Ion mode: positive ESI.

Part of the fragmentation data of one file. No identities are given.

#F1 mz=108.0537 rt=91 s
Masse 81.0449, Int. 10000
Masse 54.0342, Int. 1842
Masse 93.0559, Int. 234
Masse 68.0383, Int. 220

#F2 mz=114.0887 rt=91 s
Masse 44.0121, Int. 10000
Masse 114.0882, Int. 5171
Masse 41.0361, Int. 4153
Masse 69.0687, Int. 4153
Masse 43.0193, Int. 3093
Masse 55.0538, Int. 3093
Masse 79.0535, Int. 3093
Masse 77.0337, Int. 2076
Masse 86.0553, Int. 2076
Masse 55.0132, Int. 1017
Masse 68.0455, Int. 1017
Masse 58.0269, Int. 890
Masse 73.0472, Int. 890
Masse 99.0606, Int. 890

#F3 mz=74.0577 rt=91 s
Masse 42.0341, Int. 10000
Masse 46.0632, Int. 5293
Masse 44.0484, Int. 2174
Masse 58.0290, Int. 1600
Masse 74.0577, Int. 1028
Masse 41.0253, Int. 615
Masse 43.0156, Int. 615

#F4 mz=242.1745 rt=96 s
Masse 58.0653, Int. 10000
Masse 102.0891, Int. 8335
Masse 145.0515, Int. 4272
Masse 81.0716, Int. 4031
Masse 57.0702, Int. 1484
Masse 84.0797, Int. 1484
Masse 123.1147, Int. 1484
Masse 202.1040, Int. 1484
Masse 67.0517, Int. 1106
Masse 79.0522, Int. 1106
Masse 41.0369, Int. 742
Masse 44.0484, Int. 742
Masse 85.0626, Int. 742
Masse 95.0832, Int. 742
Masse 99.0424, Int. 742
Masse 101.0219, Int. 742
Masse 126.0518, Int. 742
Masse 228.1171, Int. 742

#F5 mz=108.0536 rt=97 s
Masse 81.0451, Int. 10000
Masse 54.0334, Int. 2352
Masse 68.0374, Int. 297
Masse 93.0575, Int. 211
Masse 52.0181, Int. 128
Masse 108.0542, Int. 101

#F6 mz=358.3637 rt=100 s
Masse 358.3669, Int. 10000
Masse 341.0891, Int. 1193
Masse 106.0875, Int. 657
Masse 340.3485, Int. 540
Masse 88.0735, Int. 412
Masse 70.0643, Int. 222
Masse 102.0878, Int. 179
Masse 108.0513, Int. 179
Masse 44.0484, Int. 88
Masse 67.0552, Int. 88
Masse 81.0452, Int. 88
Masse 229.0398, Int. 88
Masse 251.0293, Int. 88

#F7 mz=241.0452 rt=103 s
Masse 223.9731, Int. 10000
Masse 196.9643, Int. 3564
Masse 67.0528, Int. 2087
Masse 95.0833, Int. 2087
Masse 43.0542, Int. 1392
Masse 45.0341, Int. 1392
Masse 69.0722, Int. 1392
Masse 213.9915, Int. 1392
Masse 83.0820, Int. 696
Masse 93.0656, Int. 696
Masse 98.0607, Int. 696
Masse 125.0617, Int. 696
Masse 133.9940, Int. 696
Masse 143.0850, Int. 696
Masse 163.1120, Int. 696
Masse 196.0735, Int. 696
Masse 205.1425, Int. 696
Masse 75.0557, Int. 609

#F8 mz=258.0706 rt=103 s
Masse 134.0252, Int. 10000
Masse 148.0064, Int. 10000
Masse 206.0120, Int. 10000
Masse 45.0342, Int. 6714
Masse 94.0277, Int. 6714
Masse 150.0114, Int. 6714
Masse 162.0180, Int. 6714
Masse 223.0406, Int. 6714
Masse 55.0122, Int. 3289
Masse 58.0654, Int. 3289
Masse 81.0339, Int. 3289
Masse 92.0026, Int. 3289
Masse 106.0241, Int. 3289
Masse 108.0194, Int. 3289
Masse 155.0509, Int. 3289
Masse 178.0118, Int. 3289
Masse 223.0239, Int. 3289
Masse 69.0641, Int. 2876

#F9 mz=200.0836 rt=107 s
Masse 88.0748, Int. 10000
Masse 70.0667, Int. 6714
Masse 56.0658, Int. 3289
Masse 57.0639, Int. 3289
Masse 85.0096, Int. 3289
Masse 112.0210, Int. 3289
Masse 184.1038, Int. 3289
Masse 68.0327, Int. 2876
Masse 142.0767, Int. 2876
Masse 167.0699, Int. 2876

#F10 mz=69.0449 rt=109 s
Masse 69.0443, Int. 10000
Masse 42.0350, Int. 4495
Masse 41.0271, Int. 244

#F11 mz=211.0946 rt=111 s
Masse 211.0980, Int. 10000
Masse 194.0656, Int. 759
Masse 184.0849, Int. 456
Masse 71.0860, Int. 183
Masse 109.1023, Int. 183
Masse 85.0666, Int. 79
Masse 139.0551, Int. 79

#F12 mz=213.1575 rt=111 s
Masse 45.0332, Int. 10000
Masse 46.0385, Int. 3472
Masse 55.0548, Int. 1941
Masse 72.0794, Int. 1412
Masse 90.0632, Int. 1412
Masse 97.0604, Int. 1412
Masse 69.0675, Int. 941
Masse 81.0729, Int. 941
Masse 86.0982, Int. 941
Masse 89.0556, Int. 941
Masse 89.0636, Int. 941
Masse 111.0803, Int. 941
Masse 114.0957, Int. 941
Masse 130.0455, Int. 941
Masse 157.0498, Int. 941
Masse 41.0388, Int. 471
Masse 55.0163, Int. 471
Masse 67.0517, Int. 471

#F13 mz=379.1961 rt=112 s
Masse 59.0583, Int. 10000
Masse 101.0700, Int. 1201
Masse 42.0322, Int. 588
Masse 109.0950, Int. 588
Masse 109.0980, Int. 588
Masse 288.2864, Int. 588
Masse 91.0524, Int. 515
Masse 192.0486, Int. 515
Masse 228.1961, Int. 515

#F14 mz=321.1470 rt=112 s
Masse 114.0538, Int. 10000
Masse 191.0874, Int. 6528
Masse 120.0463, Int. 5327
Masse 149.0729, Int. 4568
Masse 103.0211, Int. 4282
Masse 159.0620, Int. 1907
Masse 72.0425, Int. 1608
Masse 184.0945, Int. 1481
Masse 174.0567, Int. 1321
Masse 303.1388, Int. 1108
Masse 78.0366, Int. 649
Masse 132.0430, Int. 649
Masse 142.0869, Int. 649
Masse 201.0686, Int. 649
Masse 88.0222, Int. 522
Masse 43.0193, Int. 394
Masse 131.0600, Int. 394
Masse 85.0640, Int. 256

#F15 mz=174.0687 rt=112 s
Masse 144.0801, Int. 10000
Masse 117.0558, Int. 6714
Masse 145.0837, Int. 6714
Masse 55.0142, Int. 3289
Masse 69.0652, Int. 3289
Masse 72.0448, Int. 3289
Masse 76.0176, Int. 3289
Masse 93.0562, Int. 3289
Masse 103.0282, Int. 3289
Masse 132.0591, Int. 3289
Masse 157.0428, Int. 3289
Masse 86.0982, Int. 2876
Masse 98.0621, Int. 2876

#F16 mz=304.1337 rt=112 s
Masse 103.0340, Int. 10000
Masse 69.0688, Int. 6226
Masse 111.1174, Int. 6211
Masse 86.0593, Int. 4905
Masse 174.0697, Int. 4678
Masse 157.0447, Int. 2443
Masse 113.0583, Int. 1851
Masse 145.0433, Int. 821
Masse 115.0853, Int. 700
Masse 91.0551, Int. 498
Masse 286.1228, Int. 498
Masse 115.0282, Int. 410
Masse 141.0655, Int. 410
Masse 43.0533, Int. 330
Masse 44.0494, Int. 330
Masse 72.0484, Int. 330
Masse 95.0478, Int. 330
Masse 212.2368, Int. 330

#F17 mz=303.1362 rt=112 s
Masse 159.0552, Int. 10000
Masse 99.0593, Int. 5195
Masse 142.0787, Int. 3181
Masse 88.0183, Int. 2402
Masse 132.0464, Int. 2402
Masse 57.0681, Int. 1559
Masse 72.0425, Int. 1559
Masse 81.0680, Int. 1559
Masse 85.0641, Int. 1559
Masse 103.0184, Int. 1559
Masse 109.0995, Int. 1559
Masse 113.0584, Int. 1559
Masse 125.0698, Int. 1559
Masse 130.0857, Int. 1559
Masse 174.0533, Int. 1559
Masse 175.0522, Int. 1559
Masse 184.0929, Int. 1559
Masse 71.0849, Int. 779

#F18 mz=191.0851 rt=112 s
Masse 41.0379, Int. 10000
Masse 59.0486, Int. 10000
Masse 93.0697, Int. 10000
Masse 103.0268, Int. 10000
Masse 108.9001, Int. 10000
Masse 118.0642, Int. 10000
Masse 130.0647, Int. 10000
Masse 133.0572, Int. 10000
Masse 158.0428, Int. 10000
Masse 55.0538, Int. 8750
Masse 72.0496, Int. 8750

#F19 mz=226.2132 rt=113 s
Masse 56.0491, Int. 10000
Masse 81.0692, Int. 8301
Masse 69.0688, Int. 7598
Masse 55.0528, Int. 7500
Masse 67.0552, Int. 6099
Masse 79.0561, Int. 4900
Masse 93.0698, Int. 4900
Masse 58.0290, Int. 3701
Masse 60.0455, Int. 3701
Masse 77.0362, Int. 3701
Masse 82.0624, Int. 3701
Masse 84.0798, Int. 2400
Masse 91.0604, Int. 2400
Masse 96.0763, Int. 2400
Masse 109.0979, Int. 2400
Masse 208.2120, Int. 2400
Masse 44.0475, Int. 1200
Masse 75.0424, Int. 1200

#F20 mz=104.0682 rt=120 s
Masse 44.0491, Int. 10000
Masse 43.0163, Int. 3655
Masse 58.0672, Int. 634
Masse 45.0302, Int. 425
Masse 60.0811, Int. 425
Masse 86.0471, Int. 208

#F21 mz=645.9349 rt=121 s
Masse 375.7667, Int. 10000
Masse 495.3447, Int. 6486
Masse 585.3114, Int. 3243
Masse 150.1141, Int. 2702

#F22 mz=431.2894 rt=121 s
Masse 202.1021, Int. 10000
Masse 102.0906, Int. 5630
Masse 123.1117, Int. 4253
Masse 140.1455, Int. 4253
Masse 89.0622, Int. 2759
Masse 212.1712, Int. 2759
Masse 341.2289, Int. 2759
Masse 385.2698, Int. 2759
Masse 101.0600, Int. 1379
Masse 160.0861, Int. 1379
Masse 234.1737, Int. 1379
Masse 245.1282, Int. 1379
Masse 258.1554, Int. 1379
Masse 324.2153, Int. 1379
Masse 367.2532, Int. 1379
Masse 385.2312, Int. 1379
Masse 45.0342, Int. 1149
Masse 81.0717, Int. 1149

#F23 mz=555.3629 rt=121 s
Masse 555.3659, Int. 10000
Masse 216.1268, Int. 2332
Masse 298.1938, Int. 1843
Masse 423.3183, Int. 1356
Masse 341.2366, Int. 975
Masse 140.1455, Int. 505
Masse 123.1179, Int. 233
Masse 84.0797, Int. 187
Masse 208.2036, Int. 187
Masse 209.2128, Int. 187
Masse 166.1610, Int. 136
Masse 58.0643, Int. 91
Masse 140.1372, Int. 91
Masse 258.1621, Int. 91
Masse 356.0735, Int. 91
Masse 519.4869, Int. 91
Masse 537.5026, Int. 91
Masse 553.6252, Int. 91

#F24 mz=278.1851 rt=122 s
Masse 58.0673, Int. 10000
Masse 81.0676, Int. 10000
Masse 123.1113, Int. 10000
Masse 155.0709, Int. 10000
Masse 202.1055, Int. 10000
Masse 202.1114, Int. 10000
Masse 55.0526, Int. 5000
Masse 98.0604, Int. 5000
Masse 111.0297, Int. 5000
Masse 115.0382, Int. 5000
Masse 130.0626, Int. 5000
Masse 151.0104, Int. 5000
Masse 190.0487, Int. 5000
Masse 216.1158, Int. 5000
Masse 45.0331, Int. 4167
Masse 61.0396, Int. 4167
Masse 93.0708, Int. 4167
Masse 108.0845, Int. 4167

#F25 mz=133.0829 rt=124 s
Masse 46.0632, Int. 10000
Masse 43.0183, Int. 6714
Masse 105.0699, Int. 6714
Masse 73.0555, Int. 3289
Masse 79.0522, Int. 3289
Masse 117.0527, Int. 3289
Masse 90.0338, Int. 2876
Masse 131.0679, Int. 2876

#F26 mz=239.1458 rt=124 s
Masse 45.0332, Int. 10000
Masse 89.0609, Int. 3462
Masse 55.0569, Int. 126
Masse 84.0810, Int. 126
Masse 64.9945, Int. 110
Masse 87.0418, Int. 110
Masse 105.0685, Int. 110
Masse 126.0566, Int. 110
Masse 203.1843, Int. 110

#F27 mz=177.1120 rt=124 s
Masse 87.0418, Int. 10000
Masse 65.0397, Int. 6714
Masse 108.9059, Int. 6714
Masse 57.0331, Int. 3289
Masse 69.0349, Int. 3289
Masse 80.0480, Int. 3289
Masse 121.0333, Int. 3289
Masse 51.0214, Int. 2876
Masse 81.0678, Int. 2876
Masse 101.0191, Int. 2876
Masse 119.0370, Int. 2876
Masse 146.0533, Int. 2876

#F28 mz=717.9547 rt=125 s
Masse 577.5192, Int. 10000
Masse 576.5016, Int. 2542
Masse 717.9555, Int. 774
Masse 519.4969, Int. 485
Masse 575.4984, Int. 406
Masse 699.5493, Int. 290
Masse 184.0724, Int. 286
Masse 537.5030, Int. 212
Masse 209.2097, Int. 196
Masse 339.2864, Int. 144
Masse 208.2066, Int. 133
Masse 538.5247, Int. 131
Masse 265.2519, Int. 104

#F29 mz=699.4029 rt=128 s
Masse 699.3981, Int. 10000
Masse 519.5003, Int. 6611
Masse 208.2080, Int. 1793
Masse 537.5034, Int. 1621
Masse 209.2070, Int. 1278
Masse 518.4905, Int. 811
Masse 518.5065, Int. 811
Masse 295.0970, Int. 590
Masse 507.4886, Int. 590
Masse 521.5389, Int. 590
Masse 191.1825, Int. 393
Masse 216.1250, Int. 393
Masse 222.0839, Int. 393
Masse 284.1806, Int. 393
Masse 298.2039, Int. 393
Masse 328.3330, Int. 393
Masse 370.1329, Int. 393
Masse 485.2822, Int. 393

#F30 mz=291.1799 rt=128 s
Masse 173.0809, Int. 10000
Masse 67.0587, Int. 2610
Masse 81.0705, Int. 2610
Masse 135.0728, Int. 2610
Masse 273.1891, Int. 2610
Masse 43.0193, Int. 1305
Masse 89.0544, Int. 1305
Masse 97.0425, Int. 1305
Masse 101.0587, Int. 1305
Masse 111.0390, Int. 1305
Masse 124.0786, Int. 1305
Masse 155.0645, Int. 1305
Masse 161.0567, Int. 1305
Masse 163.1462, Int. 1305
Masse 276.1159, Int. 1305
Masse 65.0421, Int. 1087
Masse 103.0510, Int. 1087
Masse 127.0793, Int. 1087

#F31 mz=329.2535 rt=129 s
Masse 98.9839, Int. 10000
Masse 80.9758, Int. 280
Masse 86.0957, Int. 192
Masse 171.1469, Int. 144
Masse 72.0806, Int. 109

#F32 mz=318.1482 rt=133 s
Masse 256.2635, Int. 10000
Masse 99.0564, Int. 8032
Masse 102.0906, Int. 3936
Masse 113.0597, Int. 3936
Masse 61.0266, Int. 1968
Masse 81.0439, Int. 1968
Masse 88.0195, Int. 1968
Masse 97.0618, Int. 1968
Masse 109.0700, Int. 1968
Masse 113.0552, Int. 1968
Masse 123.0712, Int. 1968
Masse 142.0851, Int. 1968
Masse 184.0886, Int. 1968
Masse 55.0246, Int. 1639
Masse 72.0448, Int. 1639
Masse 135.0678, Int. 1639
Masse 154.0582, Int. 1639
Masse 171.1339, Int. 1639

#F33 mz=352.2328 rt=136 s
Masse 59.0601, Int. 10000
Masse 173.0856, Int. 7451
Masse 112.0577, Int. 5000
Masse 155.0638, Int. 5000
Masse 282.1680, Int. 5000
Masse 111.0414, Int. 2449
Masse 173.0746, Int. 2449
Masse 282.1468, Int. 2449
Masse 55.0556, Int. 2142
Masse 74.1033, Int. 2142
Masse 99.9837, Int. 2142
Masse 203.0975, Int. 2142
Masse 318.0630, Int. 2142

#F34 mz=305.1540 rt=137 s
Masse 112.1174, Int. 10000
Masse 69.0698, Int. 8032
Masse 92.0548, Int. 4016
Masse 83.0832, Int. 1968
Masse 111.1127, Int. 1968
Masse 58.0653, Int. 1721
Masse 77.0385, Int. 1721
Masse 109.1065, Int. 1721
Masse 287.2599, Int. 1721

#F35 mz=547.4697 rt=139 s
Masse 547.4623, Int. 10000
Masse 135.1180, Int. 2048
Masse 237.2202, Int. 1219
Masse 81.0701, Int. 1122
Masse 149.1323, Int. 829
Masse 83.0856, Int. 732
Masse 97.1015, Int. 732
Masse 123.1175, Int. 732
Masse 67.0538, Int. 585
Masse 95.0871, Int. 585
Masse 109.1004, Int. 585
Masse 111.1169, Int. 585
Masse 121.0994, Int. 585
Masse 219.2096, Int. 585
Masse 305.1314, Int. 585
Masse 137.1309, Int. 439
Masse 263.2346, Int. 439
Masse 57.0700, Int. 293

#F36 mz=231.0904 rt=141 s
Masse 143.0299, Int. 10000
Masse 59.0486, Int. 3289
Masse 59.0594, Int. 3289
Masse 101.0390, Int. 3289
Masse 111.0420, Int. 3289
Masse 128.0570, Int. 3289
Masse 131.0570, Int. 3289
Masse 141.0006, Int. 3289
Masse 173.0830, Int. 3289
Masse 43.0433, Int. 2876
Masse 133.1027, Int. 2876
Masse 150.1316, Int. 2876
Masse 216.1539, Int. 2876

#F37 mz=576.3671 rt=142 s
Masse 82.0734, Int. 10000
Masse 97.1000, Int. 10000
Masse 135.1145, Int. 10000
Masse 136.1207, Int. 10000
Masse 263.2387, Int. 10000
Masse 67.0514, Int. 5000
Masse 95.0815, Int. 5000
Masse 108.0931, Int. 5000
Masse 121.0961, Int. 5000
Masse 149.0704, Int. 5000
Masse 192.0590, Int. 5000
Masse 341.2403, Int. 5000
Masse 383.2223, Int. 5000
Masse 70.0734, Int. 4166

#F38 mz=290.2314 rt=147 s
Masse 106.0847, Int. 10000
Masse 146.1130, Int. 6714
Masse 84.0733, Int. 3289
Masse 102.0850, Int. 3289
Masse 144.0618, Int. 3289
Masse 203.0028, Int. 3289
Masse 212.1042, Int. 3289
Masse 218.0990, Int. 3289
Masse 244.1327, Int. 3289
Masse 92.0563, Int. 2876
Masse 140.0411, Int. 2876
Masse 153.0694, Int. 2876
Masse 172.1320, Int. 2876
Masse 197.0907, Int. 2876
Masse 226.1263, Int. 2876

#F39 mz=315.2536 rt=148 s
Masse 149.0249, Int. 10000
Masse 67.0598, Int. 2866
Masse 57.0724, Int. 1404
Masse 71.0518, Int. 1404
Masse 88.0328, Int. 1404
Masse 88.0406, Int. 1404
Masse 119.0831, Int. 1404
Masse 119.0892, Int. 1404
Masse 149.0181, Int. 1404
Masse 297.1534, Int. 1404
Masse 102.0893, Int. 1228
Masse 137.0707, Int. 1228
Masse 181.1204, Int. 1228
Masse 197.1418, Int. 1228
Masse 282.0539, Int. 1228

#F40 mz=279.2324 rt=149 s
Masse 149.0232, Int. 10000
Masse 57.0692, Int. 1214
Masse 121.0273, Int. 235
Masse 201.0468, Int. 155

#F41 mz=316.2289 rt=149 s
Masse 87.0275, Int. 10000
Masse 69.0699, Int. 6484
Masse 83.0860, Int. 6484
Masse 95.0847, Int. 6484
Masse 119.0877, Int. 6484
Masse 212.2327, Int. 6484
Masse 57.0671, Int. 3242
Masse 57.0713, Int. 3242
Masse 76.0226, Int. 3242
Masse 79.0560, Int. 3242
Masse 109.0349, Int. 3242
Masse 114.0703, Int. 3242
Masse 185.0970, Int. 3242
Masse 212.2286, Int. 3242
Masse 270.1927, Int. 3242
Masse 100.0740, Int. 2703
Masse 165.8268, Int. 2703
Masse 203.1845, Int. 2703

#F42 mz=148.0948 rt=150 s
Masse 60.0433, Int. 10000
Masse 85.0524, Int. 10000
Masse 130.0855, Int. 5981
Masse 42.0359, Int. 4016
Masse 45.0304, Int. 4016
Masse 56.0512, Int. 4016
Masse 88.0709, Int. 4016
Masse 92.0469, Int. 4016
Masse 102.0298, Int. 4016
Masse 120.0479, Int. 4016
Masse 65.0353, Int. 1968
Masse 72.0437, Int. 1968
Masse 78.0379, Int. 1968
Masse 106.9040, Int. 1968
Masse 118.0582, Int. 1968
Masse 118.0658, Int. 1968

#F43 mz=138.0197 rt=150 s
Masse 138.0165, Int. 10000
Masse 111.0005, Int. 5000
Masse 42.0323, Int. 2449
Masse 56.0470, Int. 2449
Masse 65.0341, Int. 2449
Masse 93.0427, Int. 2449
Masse 120.0324, Int. 2449
Masse 81.0489, Int. 2142

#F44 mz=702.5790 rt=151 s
Masse 184.0717, Int. 10000
Masse 561.4989, Int. 8198
Masse 540.5352, Int. 6553
Masse 522.5067, Int. 5220
Masse 561.4623, Int. 4458
Masse 71.0861, Int. 718
Masse 133.0848, Int. 543
Masse 503.3070, Int. 543
Masse 684.5904, Int. 543
Masse 459.2758, Int. 352
Masse 560.5188, Int. 352
Masse 57.0714, Int. 176
Masse 175.0947, Int. 176
Masse 225.2579, Int. 176
Masse 339.2758, Int. 176
Masse 503.2755, Int. 176
Masse 540.4830, Int. 176
Masse 87.0419, Int. 147

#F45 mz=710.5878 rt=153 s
Masse 710.5779, Int. 10000
Masse 208.2077, Int. 4524
Masse 530.5334, Int. 2046
Masse 569.4402, Int. 1182
Masse 569.4604, Int. 1182
Masse 548.5541, Int. 951
Masse 164.0091, Int. 692
Masse 530.5012, Int. 692
Masse 548.5311, Int. 692
Masse 667.4449, Int. 692
Masse 518.5346, Int. 461
Masse 532.5288, Int. 461
Masse 587.5197, Int. 461
Masse 587.5639, Int. 461
Masse 667.4160, Int. 461
Masse 226.2123, Int. 231
Masse 236.2389, Int. 231
Masse 547.4803, Int. 231

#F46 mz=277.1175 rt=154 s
Masse 130.0296, Int. 10000
Masse 118.0308, Int. 3489
Masse 84.0438, Int. 2939
Masse 147.0572, Int. 1030
Masse 71.0576, Int. 864
Masse 77.0066, Int. 681
Masse 183.1139, Int. 548
Masse 184.0984, Int. 548
Masse 213.1228, Int. 548
Masse 142.0869, Int. 399
Masse 57.0691, Int. 266
Masse 86.0670, Int. 266
Masse 101.0558, Int. 266
Masse 113.0553, Int. 266
Masse 123.0853, Int. 266
Masse 148.0966, Int. 266
Masse 157.0482, Int. 266
Masse 165.0979, Int. 266

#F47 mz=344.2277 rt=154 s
Masse 98.9837, Int. 10000
Masse 89.0582, Int. 8750
Masse 45.0332, Int. 4934
Masse 133.0862, Int. 3965
Masse 327.0728, Int. 2209
Masse 174.9867, Int. 388
Masse 177.1084, Int. 204
Masse 215.0247, Int. 204
Masse 62.9626, Int. 137
Masse 79.0571, Int. 137
Masse 80.9731, Int. 137
Masse 83.0462, Int. 137
Masse 87.0404, Int. 137
Masse 109.0640, Int. 137
Masse 121.1058, Int. 137
Masse 152.0676, Int. 137
Masse 153.0708, Int. 137
Masse 228.0937, Int. 137

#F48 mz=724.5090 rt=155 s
Masse 724.5058, Int. 10000
Masse 583.5003, Int. 1456
Masse 337.2704, Int. 257
Masse 184.1684, Int. 207
Masse 339.2776, Int. 151
Masse 341.2337, Int. 151
Masse 423.3150, Int. 151
Masse 722.2045, Int. 151
Masse 386.2446, Int. 100
Masse 388.2679, Int. 100
Masse 467.3695, Int. 100
Masse 549.4837, Int. 100
Masse 577.5082, Int. 100
Masse 111.1127, Int. 50
Masse 460.2884, Int. 50
Masse 544.4742, Int. 50
Masse 706.6713, Int. 50

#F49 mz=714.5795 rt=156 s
Masse 573.4910, Int. 10000

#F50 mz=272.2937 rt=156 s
Masse 58.0675, Int. 10000
Masse 71.0848, Int. 10000
Masse 81.0704, Int. 10000
Masse 93.0684, Int. 6714
Masse 43.0561, Int. 3289
Masse 57.0702, Int. 3289
Masse 79.0560, Int. 3289
Masse 84.0785, Int. 3289
Masse 105.0383, Int. 3289
Masse 111.0818, Int. 3289
Masse 121.0812, Int. 3289
Masse 135.1069, Int. 3289
Masse 100.1118, Int. 2876
Masse 255.0322, Int. 2876

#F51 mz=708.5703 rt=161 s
Masse 184.0733, Int. 10000
Masse 528.5159, Int. 6401
Masse 206.1885, Int. 4014
Masse 185.0776, Int. 1454
Masse 186.0770, Int. 1063
Masse 546.5353, Int. 1063
Masse 234.2080, Int. 260
Masse 546.4861, Int. 260
Masse 610.4511, Int. 217

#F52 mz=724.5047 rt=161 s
Masse 724.5065, Int. 10000
Masse 583.5077, Int. 698
Masse 583.4975, Int. 444
Masse 337.2785, Int. 283
Masse 339.2908, Int. 213
Masse 102.0977, Int. 138
Masse 388.2407, Int. 138
Masse 423.3212, Int. 138
Masse 549.4941, Int. 138
Masse 601.5011, Int. 138
Masse 423.3010, Int. 69
Masse 581.6523, Int. 69
Masse 243.2234, Int. 58
Masse 379.3456, Int. 58

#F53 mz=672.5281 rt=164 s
Masse 654.5595, Int. 10000
Masse 208.2037, Int. 9946
Masse 492.4770, Int. 7822
Masse 474.4625, Int. 7617
Masse 654.5236, Int. 6270
Masse 459.2753, Int. 2124
Masse 614.3669, Int. 1243
Masse 89.0622, Int. 829
Masse 133.0863, Int. 829
Masse 177.1123, Int. 829
Masse 476.4720, Int. 829
Masse 531.4030, Int. 829
Masse 58.0621, Int. 414
Masse 221.1335, Int. 414
Masse 226.2208, Int. 414
Masse 388.2656, Int. 414
Masse 459.3114, Int. 414
Masse 465.3768, Int. 414

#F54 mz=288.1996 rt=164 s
Masse 69.0707, Int. 10000
Masse 106.0899, Int. 10000
Masse 118.1216, Int. 10000
Masse 119.0870, Int. 10000
Masse 55.0545, Int. 6484
Masse 83.0829, Int. 6484
Masse 95.0487, Int. 6484
Masse 123.1158, Int. 6484
Masse 55.0140, Int. 3242
Masse 59.0482, Int. 3242
Masse 81.0435, Int. 3242
Masse 86.9851, Int. 3242
Masse 97.0986, Int. 3242
Masse 101.0426, Int. 3242
Masse 105.0766, Int. 3242
Masse 109.0988, Int. 3242
Masse 121.0946, Int. 3242
Masse 135.1177, Int. 3242

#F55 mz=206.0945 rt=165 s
Masse 87.0456, Int. 10000
Masse 88.0483, Int. 5596
Masse 118.0305, Int. 3630
Masse 43.0173, Int. 2917
Masse 72.0423, Int. 1459
Masse 147.0363, Int. 714
Masse 56.0521, Int. 625
Masse 58.0663, Int. 625
Masse 93.0479, Int. 625
Masse 115.0655, Int. 625
Masse 176.1109, Int. 625

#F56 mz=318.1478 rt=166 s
Masse 118.0322, Int. 10000
Masse 99.0578, Int. 6665
Masse 142.0885, Int. 5083
Masse 61.0277, Int. 2000
Masse 88.0209, Int. 2000
Masse 113.0568, Int. 2000
Masse 175.0500, Int. 2000
Masse 184.0887, Int. 2000
Masse 243.1185, Int. 2000
Masse 318.1444, Int. 2000
Masse 55.0153, Int. 1000
Masse 99.0522, Int. 1000
Masse 111.0463, Int. 1000
Masse 111.0833, Int. 1000
Masse 115.0717, Int. 1000
Masse 129.0923, Int. 1000
Masse 261.1209, Int. 1000
Masse 41.0406, Int. 833

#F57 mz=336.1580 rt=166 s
Masse 149.0763, Int. 10000
Masse 118.0307, Int. 5049
Masse 206.0960, Int. 3643
Masse 131.0648, Int. 3105
Masse 120.0478, Int. 2494
Masse 102.0340, Int. 2178
Masse 99.0536, Int. 1699
Masse 318.1469, Int. 1648
Masse 135.0565, Int. 1626
Masse 78.0378, Int. 1487
Masse 132.0479, Int. 1376
Masse 61.0113, Int. 1089
Masse 184.0944, Int. 876
Masse 261.1300, Int. 684
Masse 216.0794, Int. 611
Masse 72.0448, Int. 508
Masse 103.0225, Int. 493
Masse 86.0605, Int. 478

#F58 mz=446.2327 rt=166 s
Masse 102.0890, Int. 10000
Masse 446.2289, Int. 2341
Masse 123.1177, Int. 1401
Masse 98.9836, Int. 941
Masse 128.1026, Int. 461
Masse 147.0619, Int. 461
Masse 341.0056, Int. 461
Masse 62.0620, Int. 403
Masse 95.0845, Int. 403
Masse 115.0399, Int. 403
Masse 176.0384, Int. 403
Masse 323.2028, Int. 403

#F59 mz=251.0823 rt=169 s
Masse 251.0799, Int. 10000
Masse 195.0924, Int. 1556
Masse 192.0460, Int. 1368
Masse 223.9770, Int. 1056
Masse 223.0878, Int. 968
Masse 196.9660, Int. 739
Masse 159.0652, Int. 622
Masse 146.0582, Int. 599
Masse 149.0571, Int. 436
Masse 209.0725, Int. 263
Masse 98.9850, Int. 225
Masse 149.0177, Int. 219
Masse 59.0484, Int. 194
Masse 168.0810, Int. 194
Masse 205.1261, Int. 157
Masse 180.0662, Int. 126
Masse 236.0531, Int. 126
Masse 115.0594, Int. 96

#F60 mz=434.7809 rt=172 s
Masse 202.1081, Int. 10000
Masse 102.0906, Int. 7769
Masse 284.1802, Int. 2465
Masse 123.1163, Int. 2250
Masse 334.7305, Int. 1089
Masse 385.2643, Int. 875
Masse 81.0704, Int. 661
Masse 184.1648, Int. 661
Masse 402.2169, Int. 661
Masse 128.1092, Int. 428
Masse 162.0765, Int. 428
Masse 62.0577, Int. 214
Masse 67.0563, Int. 214
Masse 87.0444, Int. 214
Masse 145.0431, Int. 214
Masse 327.2126, Int. 214
Masse 402.1917, Int. 214
Masse 418.2743, Int. 214
